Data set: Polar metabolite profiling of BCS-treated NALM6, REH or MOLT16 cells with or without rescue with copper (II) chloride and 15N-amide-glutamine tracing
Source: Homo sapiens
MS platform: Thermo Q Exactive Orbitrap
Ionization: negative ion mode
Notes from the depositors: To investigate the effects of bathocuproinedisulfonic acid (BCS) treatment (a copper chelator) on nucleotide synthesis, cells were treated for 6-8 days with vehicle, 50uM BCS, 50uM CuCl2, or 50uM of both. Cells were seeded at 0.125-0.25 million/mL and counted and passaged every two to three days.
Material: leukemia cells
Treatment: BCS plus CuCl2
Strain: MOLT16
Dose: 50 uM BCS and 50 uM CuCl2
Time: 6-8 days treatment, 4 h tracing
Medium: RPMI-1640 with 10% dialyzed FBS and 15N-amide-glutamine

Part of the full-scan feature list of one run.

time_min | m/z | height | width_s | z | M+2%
10.15 | 425.074 | 1.8e5 | 4 | - | -
10.15 | 511.075 | 1.7e5 | 5 | - | -
10.15 | 457.025 | 1.7e5 | 4 | - | -
10.15 | 392.065 | 1.7e5 | 7 | - | -
10.15 | 198.005 | 1.7e5 | 22 | - | -
10.15 | 221.031 | 1.6e5 | 6 | - | -
10.15 | 406.993 | 1.6e5 | 6 | - | -
10.15 | 523.076 | 1.6e5 | 7 | - | -
10.17 | 185.988 | 2.8e5 | 9 | - | -
10.17 | 319.079 | 2.1e5 | 4 | - | -
10.19 | 427.029 | 1.6e5 | 6 | - | -
10.19 | 302.534 | 1.3e6 | 6 | 2 | -
10.19 | 166.045 | 1.0e6 | 18 | - | -
10.19 | 339.058 | 8.6e5 | 7 | - | -
10.19 | 129.059 | 3.9e5 | 6 | - | -
10.19 | 283.265 | 3.3e5 | 19 | - | -
10.19 | 157.125 | 3.1e5 | 40 | - | -
10.19 | 465.089 | 2.6e5 | 10 | - | -
10.19 | 505.032 | 2.4e5 | 6 | - | -
10.19 | 613.141 | 2.3e5 | 15 | 1 | -
10.19 | 584.125 | 2.0e5 | 6 | - | -
10.19 | 555.064 | 1.7e5 | 3 | - | -
10.19 | 394.939 | 1.5e5 | 12 | - | -
10.22 | 83.025 | 1.4e6 | 7 | - | -
10.22 | 106.042 | 9.4e5 | 6 | - | -
10.22 | 216.020 | 3.1e5 | 19 | - | -
10.22 | 99.020 | 2.2e5 | 12 | - | -
10.22 | 391.969 | 1.7e5 | 6 | - | -
10.24 | 251.018 | 2.8e5 | 14 | - | -
10.24 | 317.050 | 1.5e5 | 15 | - | -
10.27 | 361.018 | 6.5e5 | 6 | - | -
10.27 | 174.018 | 6.1e5 | 9 | - | -
10.27 | 281.028 | 5.2e5 | 17 | 1 | -
10.27 | 291.084 | 4.4e5 | 8 | - | -
10.27 | 301.018 | 1.5e5 | 12 | - | -
10.29 | 80.965 | 1.6e6 | 10 | - | -
10.29 | 76.970 | 1.1e6 | 7 | - | -
10.29 | 86.033 | 6.4e5 | 10 | - | -
10.29 | 502.981 | 6.1e5 | 9 | 1 | -
10.29 | 87.006 | 5.5e5 | 6 | - | -
10.29 | 393.038 | 5.2e5 | 7 | - | -
10.29 | 337.042 | 4.4e5 | 4 | - | -
10.29 | 144.008 | 3.9e5 | 9 | - | -
10.29 | 618.034 | 2.9e5 | 8 | 1 | -
10.29 | 123.010 | 2.0e5 | 13 | - | -
10.29 | 135.058 | 1.6e5 | 7 | - | -
10.31 | 586.993 | 4.3e5 | 9 | - | -
10.31 | 461.025 | 3.8e5 | 15 | - | -
10.32 | 119.037 | 2.0e6 | 10 | - | -
10.32 | 441.050 | 1.9e6 | 8 | 1 | -
10.32 | 443.014 | 1.9e6 | 7 | 1 | -
10.32 | 425.004 | 1.8e6 | 7 | 1 | 4
10.32 | 143.000 | 1.4e6 | 10 | - | -
10.32 | 112.990 | 1.1e6 | 9 | - | -
10.32 | 320.063 | 1.1e6 | 8 | - | -
10.32 | 341.073 | 1.0e6 | 7 | - | -
10.32 | 96.970 | 8.0e5 | 10 | - | -
10.32 | 405.029 | 7.4e5 | 8 | - | -
10.32 | 74.025 | 7.1e5 | 9 | - | -
10.32 | 520.992 | 7.1e5 | 7 | 1 | -
10.32 | 88.988 | 7.0e5 | 10 | - | -
10.32 | 343.029 | 6.7e5 | 8 | - | -
10.32 | 599.020 | 6.4e5 | 7 | 1 | -
10.32 | 146.019 | 5.5e5 | 10 | - | -
10.32 | 294.083 | 5.3e5 | 4 | - | -
10.32 | 307.989 | 5.0e5 | 4 | - | -
10.32 | 379.029 | 4.7e5 | 7 | - | -
10.32 | 88.004 | 4.7e5 | 9 | - | -
10.32 | 601.071 | 4.5e5 | 6 | - | -
10.32 | 133.016 | 4.4e5 | 7 | - | -
10.32 | 89.013 | 3.8e5 | 7 | - | -
10.32 | 172.027 | 3.5e5 | 22 | - | -
10.32 | 512.090 | 3.3e5 | 10 | - | -
10.32 | 157.015 | 2.4e5 | 7 | - | -
10.32 | 193.009 | 2.2e5 | 7 | - | -
10.32 | 583.061 | 2.1e5 | 7 | - | -
10.32 | 439.014 | 2.0e5 | 10 | - | -
10.32 | 140.985 | 1.8e5 | 19 | - | -
10.32 | 365.037 | 1.6e5 | 6 | - | -
10.32 | 235.027 | 1.5e5 | 4 | - | -
10.32 | 113.001 | 1.5e5 | 7 | - | -
10.32 | 91.022 | 1.5e5 | 10 | - | -
10.34 | 423.040 | 1.7e6 | 9 | - | -
10.34 | 617.031 | 7.8e5 | 7 | - | -
10.34 | 635.041 | 6.4e5 | 9 | 1 | 23
10.34 | 302.052 | 5.8e5 | 8 | - | -
10.34 | 361.040 | 5.1e5 | 9 | 1 | -
10.34 | 539.002 | 3.3e5 | 7 | - | -
10.34 | 530.101 | 2.9e5 | 11 | - | -
10.34 | 619.082 | 2.8e5 | 13 | - | -
10.34 | 653.051 | 2.2e5 | 9 | - | -
10.34 | 109.042 | 1.7e6 | 6 | - | -
10.34 | 98.025 | 1.1e6 | 6 | - | -
10.34 | 161.011 | 1.1e6 | 9 | - | -
10.34 | 152.982 | 1.0e6 | 18 | - | -
10.34 | 86.025 | 6.7e5 | 6 | - | -
10.34 | 125.037 | 4.9e5 | 4 | - | -
10.34 | 168.985 | 4.5e5 | 4 | - | -
10.34 | 82.030 | 3.3e5 | 9 | - | -
10.34 | 121.043 | 3.3e5 | 7 | - | -
10.34 | 96.009 | 3.2e5 | 6 | - | -
10.34 | 142.016 | 2.7e5 | 10 | - | -
10.34 | 140.037 | 2.5e5 | 7 | - | -
10.34 | 81.046 | 2.5e5 | 7 | - | -
10.34 | 299.039 | 2.2e5 | 16 | - | -
10.34 | 112.006 | 2.1e5 | 6 | - | -
10.34 | 144.032 | 1.8e5 | 7 | - | -
10.34 | 234.063 | 1.7e5 | 6 | - | -
10.34 | 263.018 | 1.6e5 | 13 | - | -
10.37 | 131.000 | 2.3e6 | 10 | - | -
10.37 | 73.030 | 1.4e6 | 9 | - | -
10.37 | 103.004 | 9.8e5 | 9 | - | -
10.37 | 129.016 | 6.8e5 | 6 | - | -
10.37 | 130.016 | 4.8e5 | 9 | - | -
10.37 | 260.993 | 3.3e5 | 14 | - | -
10.37 | 113.026 | 2.1e5 | 13 | - | -
10.37 | 110.993 | 1.9e5 | 10 | - | -
10.37 | 129.011 | 1.6e5 | 6 | - | -
10.39 | 100.041 | 5.4e5 | 7 | - | -
10.39 | 87.006 | 3.9e5 | 7 | - | -
10.39 | 136.042 | 2.9e5 | 10 | - | -
10.39 | 129.040 | 1.6e5 | 6 | - | -
10.39 | 93.035 | 1.6e5 | 9 | - | -
10.44 | 377.035 | 1.6e5 | 10 | - | -
10.46 | 117.021 | 2.4e6 | 13 | - | -
10.46 | 127.005 | 1.7e6 | 9 | - | -
10.46 | 184.026 | 9.5e5 | 12 | - | -
10.46 | 140.013 | 8.5e5 | 15 | - | -
10.46 | 321.047 | 6.1e5 | 11 | - | -
10.46 | 166.016 | 4.9e5 | 15 | - | -
10.46 | 140.037 | 4.1e5 | 13 | - | -
10.46 | 119.000 | 4.0e5 | 4 | - | -
10.46 | 615.016 | 2.8e5 | 6 | 1 | -
10.46 | 201.983 | 2.3e5 | 16 | - | -
10.46 | 455.086 | 2.3e5 | 8 | - | -
10.46 | 337.042 | 2.1e5 | 4 | - | -
10.46 | 633.026 | 2.0e5 | 7 | 1 | -
10.46 | 251.042 | 1.8e5 | 6 | - | -
10.46 | 193.036 | 1.7e5 | 12 | - | -
10.46 | 465.089 | 1.7e5 | 13 | - | -
10.46 | 437.034 | 1.6e5 | 10 | - | -
10.46 | 368.009 | 1.6e5 | 10 | - | -
10.46 | 244.971 | 1.5e5 | 15 | - | -
10.48 | 320.063 | 1.0e6 | 8 | - | -
10.48 | 504.010 | 2.2e5 | 7 | - | -
10.48 | 335.063 | 1.7e5 | 10 | - | -
10.49 | 228.997 | 1.4e6 | 7 | 1 | 5
10.49 | 440.999 | 1.0e6 | 9 | 1 | -
10.49 | 421.025 | 8.9e5 | 7 | - | -
10.49 | 341.073 | 7.2e5 | 11 | 1 | -
10.49 | 233.012 | 5.2e5 | 11 | - | -
10.49 | 422.990 | 4.0e5 | 9 | - | -
10.49 | 363.038 | 3.9e5 | 11 | - | -
10.49 | 439.035 | 3.2e5 | 10 | - | -
10.49 | 518.976 | 2.9e5 | 8 | 1 | -
10.49 | 293.176 | 2.6e5 | 12 | - | -
10.49 | 335.044 | 2.6e5 | 10 | - | -
10.49 | 260.042 | 1.9e5 | 12 | - | -
10.49 | 520.005 | 1.7e5 | 9 | - | -
10.49 | 536.987 | 1.7e5 | 10 | - | -
10.51 | 438.983 | 3.0e5 | 9 | 1 | -
10.51 | 456.994 | 1.7e5 | 9 | 1 | -
10.54 | 257.982 | 1.2e6 | 3 | 1 | 10
10.54 | 294.084 | 1.1e6 | 8 | 1 | -
10.54 | 382.064 | 1.0e6 | 3 | 1 | -
10.54 | 366.068 | 8.2e5 | 7 | - | -
10.54 | 277.057 | 7.0e5 | 11 | - | -
10.54 | 381.049 | 6.5e5 | 7 | 1 | -
10.54 | 338.074 | 6.0e5 | 3 | - | -
10.54 | 364.991 | 5.7e5 | 7 | 1 | -
10.54 | 227.962 | 5.3e5 | 3 | - | -
10.54 | 375.038 | 4.8e5 | 9 | 1 | -
10.54 | 379.033 | 4.6e5 | 9 | 1 | -
10.54 | 363.069 | 4.5e5 | 4 | 1 | -
10.54 | 393.050 | 3.9e5 | 7 | - | -
10.54 | 368.056 | 3.8e5 | 8 | - | -
10.54 | 602.988 | 3.5e5 | 9 | 1 | -
10.54 | 276.988 | 3.3e5 | 10 | - | -
10.54 | 308.982 | 3.2e5 | 9 | - | -
10.54 | 364.053 | 2.8e5 | 7 | - | -
10.54 | 229.013 | 2.7e5 | 9 | - | -
10.54 | 345.058 | 2.6e5 | 9 | - | -
10.54 | 365.084 | 2.3e5 | 10 | - | -
10.54 | 292.068 | 1.8e5 | 7 | - | -
10.54 | 381.079 | 1.8e5 | 7 | - | -
10.54 | 362.085 | 1.6e5 | 6 | - | -
10.54 | 319.079 | 1.6e5 | 6 | - | -
10.54 | 325.078 | 1.6e5 | 12 | - | -
10.54 | 380.052 | 1.6e5 | 7 | - | -
10.54 | 337.090 | 1.6e5 | 12 | - | -
10.54 | 408.059 | 1.5e5 | 12 | - | -
10.56 | 574.091 | 2.4e5 | 9 | 1 | -
10.56 | 83.025 | 1.7e6 | 6 | - | -
10.56 | 174.018 | 9.1e5 | 7 | - | -
10.56 | 98.025 | 7.7e5 | 10 | - | -
10.56 | 99.020 | 3.5e5 | 10 | - | -
10.56 | 116.037 | 2.8e5 | 12 | - | -
10.56 | 96.009 | 2.6e5 | 10 | - | -
10.56 | 87.020 | 1.7e5 | 7 | - | -
10.56 | 144.032 | 1.5e5 | 31 | - | -
10.58 | 459.001 | 4.7e5 | 9 | 1 | -
10.59 | 437.019 | 1.7e6 | 3 | 1 | -
10.59 | 302.052 | 1.7e6 | 3 | 1 | -
10.59 | 323.063 | 5.0e5 | 8 | - | -
10.59 | 453.994 | 4.8e5 | 8 | 1 | -
10.59 | 578.961 | 3.5e5 | 9 | 1 | 20
10.59 | 154.982 | 2.7e5 | 7 | - | -
10.59 | 351.094 | 2.6e5 | 10 | - | -
10.59 | 428.950 | 2.6e5 | 11 | 1 | -
10.59 | 335.074 | 2.4e5 | 9 | - | -
10.59 | 409.099 | 2.2e5 | 10 | - | -
10.59 | 242.177 | 2.2e5 | 4 | - | -
10.59 | 452.994 | 2.2e5 | 9 | - | -
10.59 | 310.989 | 2.2e5 | 12 | - | -
10.59 | 232.047 | 1.9e5 | 4 | - | -
10.59 | 596.073 | 1.7e5 | 10 | - | -
10.59 | 81.046 | 1.6e5 | 10 | - | -
10.59 | 333.060 | 1.6e5 | 4 | - | -
10.59 | 259.023 | 1.5e5 | 4 | - | -
10.61 | 201.005 | 1.2e6 | 7 | - | -
10.61 | 91.022 | 2.2e5 | 10 | - | -
10.61 | 122.993 | 2.1e5 | 7 | - | -
10.61 | 96.960 | 1.6e5 | 10 | - | -
10.61 | 142.016 | 1.6e5 | 30 | - | -
10.65 | 424.028 | 7.7e5 | 3 | - | -
10.65 | 459.001 | 2.6e5 | 5 | - | -
10.65 | 440.999 | 2.3e5 | 5 | - | -
10.66 | 121.042 | 2.4e5 | 7 | - | -
10.66 | 153.032 | 2.2e5 | 34 | - | -
10.66 | 123.058 | 1.9e5 | 22 | - | -
10.66 | 123.022 | 1.7e5 | 6 | - | -
10.68 | 423.039 | 2.1e5 | 5 | - | -
10.68 | 109.042 | 1.1e6 | 7 | - | -
10.68 | 86.025 | 6.1e5 | 36 | - | -
10.68 | 125.037 | 4.4e5 | 7 | - | -
10.68 | 111.022 | 4.1e5 | 7 | - | -
10.71 | 112.990 | 8.4e5 | 15 | - | -
10.71 | 136.042 | 2.7e5 | 30 | - | -
10.71 | 98.967 | 2.0e5 | 21 | - | -
10.73 | 128.037 | 2.1e6 | 38 | 1 | -
10.73 | 101.025 | 2.1e6 | 22 | - | -
10.73 | 127.005 | 1.3e6 | 6 | - | -
10.73 | 192.024 | 1.1e6 | 6 | - | -
10.73 | 88.988 | 8.3e5 | 9 | - | -
10.73 | 228.997 | 6.2e5 | 4 | - | -
10.73 | 76.970 | 5.3e5 | 9 | - | -
10.73 | 152.982 | 3.7e5 | 13 | - | -
10.73 | 178.993 | 3.2e5 | 22 | - | -
10.73 | 227.962 | 3.1e5 | 5 | - | -
10.73 | 335.074 | 3.0e5 | 4 | - | -
10.73 | 119.037 | 2.7e5 | 6 | - | -
10.73 | 154.982 | 2.4e5 | 4 | - | -
10.73 | 152.037 | 2.3e5 | 34 | - | -
10.73 | 183.014 | 2.0e5 | 21 | - | -
10.73 | 96.960 | 1.8e5 | 6 | - | -
10.73 | 123.011 | 1.7e5 | 28 | - | -
10.73 | 139.025 | 1.6e5 | 21 | - | -
10.73 | 168.014 | 1.6e5 | 24 | - | -
10.73 | 119.000 | 1.5e5 | 18 | - | -
10.75 | 409.044 | 2.4e6 | 4 | - | -
10.75 | 302.052 | 2.0e6 | 3 | 1 | -
10.75 | 427.055 | 1.9e6 | 4 | - | -
10.75 | 426.955 | 1.6e6 | 3 | - | -
10.75 | 391.034 | 1.6e6 | 3 | - | -
10.75 | 392.017 | 1.0e6 | 3 | - | -
10.75 | 367.053 | 1.0e6 | 6 | - | -
10.75 | 578.961 | 8.5e5 | 3 | 1 | -
10.75 | 376.022 | 8.1e5 | 3 | - | -
10.75 | 294.084 | 7.9e5 | 4 | - | -
10.75 | 323.063 | 6.3e5 | 4 | - | -
10.75 | 351.038 | 5.6e5 | 3 | - | -
10.75 | 408.047 | 5.5e5 | 4 | - | -
10.75 | 321.047 | 4.3e5 | 4 | - | -
10.75 | 305.052 | 4.1e5 | 6 | - | -
10.75 | 277.057 | 3.9e5 | 9 | - | -
10.75 | 390.038 | 3.8e5 | 12 | - | -
10.75 | 382.966 | 2.9e5 | 4 | 1 | -
10.75 | 435.079 | 2.6e5 | 3 | - | -
10.75 | 293.052 | 2.3e5 | 4 | - | -
10.75 | 381.982 | 2.2e5 | 4 | - | -
10.75 | 385.027 | 1.9e5 | 4 | - | -
10.75 | 379.966 | 1.8e5 | 6 | - | -
10.75 | 407.084 | 1.6e5 | 15 | - | -
10.75 | 294.994 | 1.6e5 | 4 | - | -
10.76 | 363.002 | 2.1e6 | 3 | 1 | 6
10.76 | 394.032 | 1.2e6 | 3 | - | -
10.76 | 349.023 | 9.8e5 | 3 | - | -
10.76 | 365.037 | 9.1e5 | 3 | - | -
10.76 | 361.023 | 9.1e5 | 3 | 1 | -
10.76 | 319.012 | 7.4e5 | 4 | - | -
10.76 | 385.063 | 7.0e5 | 5 | - | -
10.76 | 369.032 | 7.0e5 | 3 | 1 | -
10.76 | 362.006 | 6.2e5 | 11 | - | -
10.76 | 273.074 | 6.2e5 | 3 | - | -
10.76 | 180.061 | 5.8e5 | 13 | - | -
10.76 | 345.058 | 5.0e5 | 3 | - | -
10.76 | 445.054 | 5.0e5 | 3 | - | -
10.76 | 333.028 | 4.4e5 | 9 | - | -
10.76 | 387.043 | 4.2e5 | 3 | - | -
10.76 | 243.063 | 3.4e5 | 3 | - | -
10.76 | 465.089 | 3.0e5 | 3 | - | -
10.76 | 308.982 | 3.0e5 | 9 | - | -
10.76 | 156.014 | 2.8e5 | 30 | - | -
10.76 | 293.177 | 2.6e5 | 3 | - | -
10.76 | 426.938 | 2.6e5 | 4 | - | -
10.76 | 351.094 | 2.5e5 | 3 | - | -
10.76 | 426.023 | 2.5e5 | 3 | - | -
10.76 | 348.027 | 2.3e5 | 4 | - | -
10.76 | 453.090 | 2.2e5 | 3 | - | -
10.76 | 365.054 | 2.2e5 | 4 | - | -
10.76 | 360.027 | 2.0e5 | 12 | - | -
10.76 | 355.016 | 2.0e5 | 10 | - | -
10.76 | 337.042 | 1.8e5 | 13 | - | -
10.76 | 366.971 | 1.8e5 | 9 | - | -
10.78 | 83.025 | 1.2e6 | 6 | - | -
10.78 | 114.021 | 3.1e5 | 34 | - | -
10.83 | 138.021 | 2.0e6 | 19 | - | -
10.83 | 115.005 | 1.7e6 | 16 | - | -
10.83 | 394.032 | 9.1e5 | 6 | - | -
10.83 | 349.023 | 8.5e5 | 8 | - | -
10.83 | 361.023 | 8.5e5 | 7 | - | -
10.83 | 161.047 | 7.5e5 | 12 | - | -
10.83 | 106.024 | 5.2e5 | 18 | - | -
10.83 | 369.032 | 5.0e5 | 7 | - | -
10.83 | 408.047 | 3.4e5 | 7 | - | -
10.83 | 172.959 | 2.9e5 | 22 | - | -
10.83 | 320.063 | 2.6e5 | 8 | - | -
10.83 | 351.094 | 1.8e5 | 9 | - | -
10.83 | 193.036 | 1.8e5 | 19 | - | -
10.83 | 125.026 | 1.8e5 | 13 | - | -
10.83 | 170.011 | 1.6e5 | 21 | - | -
10.83 | 193.025 | 1.6e5 | 12 | - | -
10.83 | 292.068 | 1.5e5 | 13 | - | -
10.83 | 257.042 | 1.5e5 | 13 | - | -
10.83 | 245.031 | 1.5e5 | 12 | - | -
10.85 | 302.052 | 1.4e6 | 8 | - | -
10.85 | 401.058 | 1.3e6 | 6 | - | -
10.85 | 409.044 | 1.2e6 | 7 | - | -
10.85 | 427.055 | 1.1e6 | 7 | - | -
10.85 | 367.052 | 9.2e5 | 8 | - | -
10.85 | 426.955 | 8.4e5 | 7 | - | -
10.85 | 445.054 | 6.9e5 | 5 | - | -
10.85 | 385.063 | 6.2e5 | 6 | 1 | -
10.85 | 294.084 | 5.5e5 | 7 | - | -
10.85 | 419.069 | 5.5e5 | 6 | - | -
10.85 | 323.063 | 3.5e5 | 7 | - | -
10.85 | 384.051 | 2.6e5 | 8 | - | -
10.85 | 350.074 | 2.5e5 | 6 | - | -
10.85 | 453.090 | 2.2e5 | 15 | - | -
10.85 | 391.015 | 1.9e5 | 6 | - | -
10.85 | 242.055 | 1.5e5 | 8 | - | -
10.86 | 273.074 | 1.3e6 | 6 | 1 | -
10.86 | 391.034 | 1.1e6 | 12 | - | -
10.86 | 192.053 | 1.1e6 | 7 | - | -
10.86 | 345.058 | 9.6e5 | 6 | 1 | -
10.86 | 198.987 | 4.5e5 | 9 | - | -
10.86 | 243.063 | 4.5e5 | 7 | - | -
10.86 | 121.031 | 3.9e5 | 37 | - | -
10.86 | 407.009 | 3.8e5 | 13 | - | -
10.86 | 236.042 | 3.2e5 | 8 | - | -
10.86 | 426.058 | 2.5e5 | 6 | - | -
10.86 | 435.078 | 2.4e5 | 25 | - | -
10.86 | 356.063 | 1.9e5 | 8 | - | -
10.86 | 193.009 | 1.9e5 | 30 | - | -
10.86 | 219.176 | 1.8e5 | 12 | - | -
10.86 | 205.000 | 1.5e5 | 12 | - | -
10.88 | 359.007 | 3.0e5 | 10 | 1 | -
10.88 | 383.048 | 1.5e6 | 6 | - | -
10.88 | 465.089 | 8.0e5 | 6 | 1 | -
10.88 | 88.988 | 7.8e5 | 6 | - | -
10.88 | 366.068 | 5.7e5 | 31 | - | -
10.88 | 118.016 | 3.1e5 | 7 | - | -
10.88 | 399.042 | 2.9e5 | 9 | - | -
10.88 | 157.125 | 2.6e5 | 21 | - | -
10.88 | 381.032 | 2.6e5 | 9 | - | -
10.88 | 206.032 | 2.2e5 | 13 | - | -
10.88 | 143.109 | 2.2e5 | 18 | - | -
10.88 | 213.053 | 2.0e5 | 6 | - | -
10.88 | 141.021 | 1.7e5 | 19 | - | -
10.88 | 134.047 | 1.5e5 | 10 | - | -
10.90 | 365.037 | 2.0e6 | 7 | 1 | 6
10.90 | 578.960 | 1.1e6 | 12 | - | -
10.90 | 351.021 | 1.7e5 | 10 | - | -
10.91 | 321.047 | 6.2e5 | 12 | - | -
10.91 | 277.057 | 4.0e5 | 13 | - | -
10.91 | 426.938 | 3.1e5 | 32 | - | -
10.91 | 381.982 | 2.9e5 | 6 | - | -
10.91 | 266.089 | 2.6e5 | 6 | - | -
10.91 | 421.025 | 1.8e5 | 10 | - | -
10.91 | 129.057 | 1.5e5 | 21 | - | -
10.93 | 480.983 | 1.8e5 | 17 | - | -
10.93 | 170.995 | 1.8e6 | 10 | - | -
10.93 | 80.965 | 1.5e6 | 19 | - | -
10.93 | 96.970 | 9.0e5 | 65 | - | -
10.93 | 95.980 | 7.1e5 | 15 | - | -
10.93 | 110.026 | 6.1e5 | 47 | - | -
10.93 | 106.997 | 5.8e5 | 15 | - | -
10.93 | 96.978 | 4.1e5 | 15 | - | -
10.93 | 155.001 | 3.7e5 | 7 | - | -
10.93 | 116.985 | 2.7e5 | 18 | - | -
